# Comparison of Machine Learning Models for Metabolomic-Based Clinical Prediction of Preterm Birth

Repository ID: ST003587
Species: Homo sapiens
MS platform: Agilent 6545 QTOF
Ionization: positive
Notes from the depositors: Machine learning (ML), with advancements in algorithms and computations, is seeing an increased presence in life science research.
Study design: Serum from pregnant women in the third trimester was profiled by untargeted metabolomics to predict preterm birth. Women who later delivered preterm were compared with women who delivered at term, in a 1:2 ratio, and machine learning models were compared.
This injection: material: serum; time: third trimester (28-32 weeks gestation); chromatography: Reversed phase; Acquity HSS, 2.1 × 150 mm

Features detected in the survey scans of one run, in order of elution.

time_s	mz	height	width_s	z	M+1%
263	241.104	2.8e3	3	1	16
263	879.500	2.0e3	13	1	26
263	862.495	1.8e3	13	1	25
263	400.219	1.3e3	14	1	28
263	114.091	1.2e3	4	-	-
263	781.444	1.8e3	17	-	-
263	217.097	9.8e2	4	-	-
263	120.055	8.9e2	4	-	-
263	498.274	5.5e2	22	-	-
263	303.140	2.6e3	7	-	-
263	816.460	1.0e3	15	-	-
263	528.288	5.8e2	18	-	-
263	583.309	5.5e2	7	-	-
264	253.104	3.1e3	7	1	13
264	166.123	1.0e3	4	-	-
264	620.339	8.2e2	16	1	43
264	430.746	6.3e2	11	-	-
264	451.212	1.1e3	3	-	-
264	427.753	7.3e2	11	-	-
264	721.388	6.1e2	4	-	-
264	293.083	5.8e2	3	-	-
264	209.078	3.6e3	9	1	9
264	161.057	1.0e3	4	-	-
264	478.308	8.7e2	10	-	-
265	239.088	2.6e3	15	1	13
265	235.070	1.2e3	3	-	-
265	377.176	9.3e2	4	-	-
265	150.091	7.9e2	3	-	-
265	666.379	6.1e2	22	-	-
265	284.146	8.4e2	4	-	-
266	183.101	7.4e2	7	-	-
266	172.133	7.7e2	3	-	-
266	303.166	7.7e2	15	-	-
266	252.066	6.2e2	3	-	-
266	223.093	3.4e3	6	1	14
266	477.305	3.0e3	10	-	-
266	225.073	1.7e3	8	-	-
267	663.381	8.4e2	11	-	-
267	111.116	6.1e2	3	-	-
267	375.193	5.5e2	2	-	-
267	263.114	2.7e3	3	3	43
267	394.167	1.9e3	4	2	41
267	255.120	1.3e3	7	-	-
267	497.773	8.5e2	12	-	-
267	892.512	1.4e3	17	1	48
268	275.136	3.2e3	3	1	15
268	746.418	1.1e3	9	1	51
268	771.362	9.9e2	3	1	34
268	171.100	9.9e2	4	-	-
268	506.276	9.7e2	13	2	62
268	989.565	3.6e3	11	1	45
268	486.280	8.6e2	11	-	-
268	287.174	8.5e2	4	-	-
269	257.098	2.7e3	4	-	-
269	207.098	1.5e3	9	-	-
269	285.130	1.3e3	4	-	-
269	475.289	1.1e3	14	2	70
269	258.131	9.6e2	10	-	-
269	476.299	6.9e2	4	-	-
269	779.433	6.5e2	28	1	54
269	875.504	1.4e3	18	-	-
269	254.174	9.5e2	4	-	-
269	849.488	7.6e2	23	-	-
269	219.062	6.1e2	7	-	-
269	251.088	5.6e2	6	-	-
269	973.563	1.2e3	13	1	32
269	456.263	9.9e2	5	-	-
269	546.216	9.6e2	3	2	62
269	331.171	5.6e2	3	-	-
270	407.223	1.7e3	4	-	-
270	565.189	1.5e3	4	2	56
270	223.153	1.8e3	3	-	-
270	205.083	9.7e2	6	-	-
270	987.561	6.9e2	32	-	-
270	494.273	5.7e2	12	-	-
270	240.180	3.9e3	3	1	9
270	874.502	2.9e3	17	-	-
270	241.104	2.5e3	6	1	16
270	511.286	1.1e3	15	-	-
270	483.286	6.5e2	9	-	-
271	120.080	2.8e3	3	-	-
271	185.128	1.6e3	3	-	-
271	553.307	9.9e2	15	-	-
271	175.075	8.8e2	4	-	-
271	254.136	8.8e2	3	-	-
271	848.487	1.7e3	23	-	-
271	344.193	8.8e2	4	-	-
271	301.151	6.0e2	4	-	-
271	174.127	2.0e3	7	1	14
271	194.115	1.3e3	3	-	-
271	562.312	6.4e2	14	2	54
272	731.407	6.9e2	15	-	-
272	530.823	1.0e3	11	-	-
272	568.789	7.3e2	4	-	-
273	552.806	1.6e3	11	-	-
273	561.810	1.3e3	11	-	-
273	820.476	7.5e2	11	-	-
273	504.277	6.1e2	17	-	-
273	495.240	5.9e2	4	-	-
273	541.814	8.0e2	11	2	74
273	229.105	2.0e3	6	-	-
273	608.339	1.7e3	21	1	41
273	986.571	1.1e3	19	-	-
273	289.159	7.4e2	4	-	-
274	260.154	1.6e3	10	-	-
274	324.142	9.1e2	6	-	-
274	531.325	7.3e2	11	-	-
274	123.044	7.1e2	3	-	-
274	596.289	6.3e2	4	3	99
274	560.806	5.9e2	17	2	79
274	182.096	3.6e3	3	-	-
274	258.112	3.2e3	3	1	25
274	269.099	1.4e3	3	-	-
274	567.330	1.2e3	11	-	-
274	170.117	1.1e3	3	-	-
274	589.376	8.3e2	4	-	-
274	204.063	7.5e2	3	-	-
275	386.203	2.6e3	4	1	20
275	294.691	1.2e3	5	2	41
275	608.841	1.1e3	10	-	-
275	248.125	8.0e2	3	-	-
275	857.486	6.9e2	12	-	-
275	313.664	7.3e2	5	2	48
275	253.140	7.1e2	6	-	-
275	588.373	3.3e3	4	-	-
275	985.570	1.9e3	15	-	-
275	240.156	9.2e2	3	-	-
275	213.073	5.5e2	6	-	-
276	566.329	3.3e3	11	-	-
276	129.091	1.6e3	4	-	-
276	358.208	1.2e3	4	-	-
276	476.267	6.0e2	11	-	-
276	605.340	5.5e2	16	-	-
276	180.101	5.5e2	4	-	-
276	959.554	1.1e3	23	1	59
276	347.166	1.8e3	7	-	-
276	257.135	1.6e3	4	-	-
276	273.130	1.5e3	7	-	-
276	283.163	7.3e2	2	-	-
277	617.344	1.3e3	13	2	62
277	199.131	8.4e2	4	-	-
277	196.096	6.8e2	5	-	-
277	138.062	5.5e2	4	-	-
277	255.120	2.7e3	5	1	13
277	586.357	9.1e2	12	2	66
277	616.341	7.1e2	22	-	-
277	58.065	6.5e2	4	-	-
277	777.447	5.7e2	29	-	-
278	402.234	2.1e3	4	1	24
278	117.549	1.9e3	4	-	-
278	128.107	1.3e3	3	-	-
278	227.089	1.0e3	5	-	-
278	265.103	7.6e2	12	-	-
278	331.209	2.9e3	3	1	16
278	150.089	1.6e3	4	-	-
278	673.380	9.3e2	13	-	-
278	481.276	7.0e2	5	-	-
278	774.448	5.5e2	24	-	-
278	211.143	5.4e2	4	-	-
278	239.070	1.2e3	3	-	-
278	236.124	6.3e2	3	-	-
279	249.109	2.5e3	7	1	16
279	104.043	8.5e2	4	-	-
279	225.073	3.3e3	4	1	11
279	239.088	3.0e3	4	1	11
279	221.077	2.5e3	4	-	-
279	451.249	9.4e2	4	-	-
279	622.354	7.8e2	19	-	-
279	203.044	1.3e3	3	-	-
279	663.874	1.3e3	12	2	94
279	469.277	1.0e3	6	-	-
279	842.475	6.9e2	15	-	-
279	931.541	6.8e2	16	-	-
279	694.891	5.6e2	14	2	93
280	719.408	1.7e3	16	-	-
280	652.882	6.0e2	11	-	-
280	192.101	7.0e2	4	-	-
281	195.098	3.3e3	5	-	-
281	205.044	1.4e3	3	-	-
281	615.345	6.4e2	14	-	-
281	243.113	6.2e2	3	-	-
281	69.994	5.5e2	117	-	-
281	233.114	9.7e2	4	-	-
281	120.531	7.5e2	4	-	-
281	199.028	7.0e2	3	-	-
281	670.881	6.2e2	13	-	-
281	400.219	5.5e2	3	-	-
281	625.373	1.9e3	12	1	24
281	672.878	1.2e3	14	-	-
282	207.099	4.0e3	4	1	10
282	221.111	3.5e3	4	1	17
282	641.891	7.7e2	10	2	78
282	733.423	6.5e2	22	2	46
282	279.119	7.1e2	6	-	-
282	262.088	6.0e2	3	-	-
282	587.836	5.6e2	12	-	-
282	680.389	5.5e2	15	-	-
282	283.007	8.6e2	3	-	-
282	729.416	7.0e2	14	-	-
282	697.423	6.6e2	13	-	-
